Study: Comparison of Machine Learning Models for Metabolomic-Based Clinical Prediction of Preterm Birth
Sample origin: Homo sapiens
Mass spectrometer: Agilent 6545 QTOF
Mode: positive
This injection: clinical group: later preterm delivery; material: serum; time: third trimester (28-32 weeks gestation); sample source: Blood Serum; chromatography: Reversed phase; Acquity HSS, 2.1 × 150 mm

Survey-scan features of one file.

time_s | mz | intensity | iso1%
619 | 345.166 | 5.3e2 | -
620 | 665.442 | 7.8e2 | -
620 | 825.553 | 1.0e3 | -
620 | 541.344 | 3.1e3 | 51
621 | 502.289 | 6.7e2 | -
621 | 421.793 | 6.2e2 | -
621 | 480.307 | 2.5e3 | 26
621 | 591.406 | 1.7e3 | 27
621 | 424.773 | 1.3e3 | -
621 | 259.630 | 6.0e2 | -
621 | 461.283 | 4.8e2 | -
621 | 621.417 | 1.4e3 | 29
622 | 438.297 | 1.6e3 | -
622 | 178.089 | 1.2e3 | -
622 | 658.919 | 6.2e2 | -
622 | 333.166 | 5.9e2 | -
622 | 460.278 | 5.1e2 | -
622 | 416.164 | 5.0e2 | -
622 | 393.158 | 4.8e2 | -
623 | 577.391 | 2.3e3 | 26
623 | 399.174 | 7.7e2 | -
623 | 224.093 | 5.2e2 | -
623 | 354.262 | 5.0e2 | -
623 | 520.334 | 8.2e2 | -
623 | 140.951 | 6.9e2 | -
623 | 572.435 | 4.5e2 | -
624 | 249.184 | 1.4e3 | -
624 | 658.417 | 7.0e2 | -
624 | 517.355 | 5.7e2 | -
624 | 519.331 | 3.2e3 | -
624 | 528.409 | 8.4e2 | -
624 | 531.351 | 1.9e3 | 24
624 | 548.377 | 7.7e2 | -
624 | 569.298 | 5.3e2 | -
624 | 294.139 | 4.8e2 | -
625 | 285.153 | 1.7e3 | 30
625 | 781.527 | 1.4e3 | -
625 | 513.341 | 6.2e2 | -
625 | 285.203 | 1.5e3 | -
625 | 365.134 | 9.4e2 | -
625 | 484.383 | 8.8e2 | -
625 | 508.339 | 5.3e2 | 54
626 | 247.226 | 5.9e2 | -
626 | 263.198 | 1.2e3 | -
626 | 516.853 | 8.0e2 | -
626 | 782.529 | 5.0e2 | -
626 | 402.258 | 2.0e3 | -
626 | 519.833 | 1.9e3 | -
626 | 636.906 | 7.0e2 | 62
627 | 440.357 | 7.9e2 | -
627 | 289.641 | 1.2e3 | 32
627 | 336.309 | 6.0e2 | -
627 | 317.208 | 5.9e2 | -
627 | 308.279 | 5.7e2 | -
627 | 291.252 | 5.3e2 | -
627 | 623.296 | 4.8e2 | -
627 | 331.223 | 2.0e3 | -
627 | 290.639 | 5.0e2 | -
627 | 606.306 | 4.5e2 | -
628 | 402.759 | 8.4e2 | -
628 | 533.148 | 7.0e2 | -
628 | 281.156 | 1.7e3 | 27
628 | 636.404 | 1.1e3 | -
628 | 104.107 | 1.1e3 | -
628 | 396.331 | 5.4e2 | -
629 | 545.379 | 1.7e3 | 31
629 | 352.305 | 5.4e2 | -
629 | 327.250 | 9.4e2 | -
629 | 327.191 | 4.6e2 | -
630 | 459.294 | 1.7e3 | 21
630 | 480.343 | 1.0e3 | -
630 | 476.320 | 1.0e3 | 30
630 | 361.132 | 8.4e2 | -
630 | 300.090 | 8.4e2 | -
630 | 175.112 | 4.8e2 | -
630 | 199.094 | 2.4e3 | 30
630 | 277.179 | 1.8e3 | 20
630 | 482.359 | 1.6e3 | 24
630 | 57.070 | 1.4e3 | -
630 | 203.107 | 1.2e3 | -
630 | 259.064 | 1.1e3 | -
630 | 249.125 | 9.1e2 | 41
630 | 296.152 | 4.8e2 | -
630 | 161.096 | 3.0e3 | 13
630 | 318.062 | 9.9e2 | -
630 | 367.148 | 9.6e2 | -
630 | 504.346 | 8.5e2 | -
630 | 418.740 | 8.4e2 | 45
630 | 495.342 | 4.4e2 | -
631 | 178.581 | 7.1e2 | -
631 | 260.657 | 4.4e2 | -
631 | 486.327 | 4.8e2 | -
632 | 547.380 | 9.8e2 | -
632 | 494.840 | 8.3e2 | -
632 | 611.913 | 4.7e2 | -
634 | 737.500 | 1.6e3 | -
634 | 614.391 | 1.4e3 | 61
634 | 380.245 | 5.3e2 | -
635 | 345.203 | 5.8e2 | -
635 | 157.083 | 9.4e2 | -
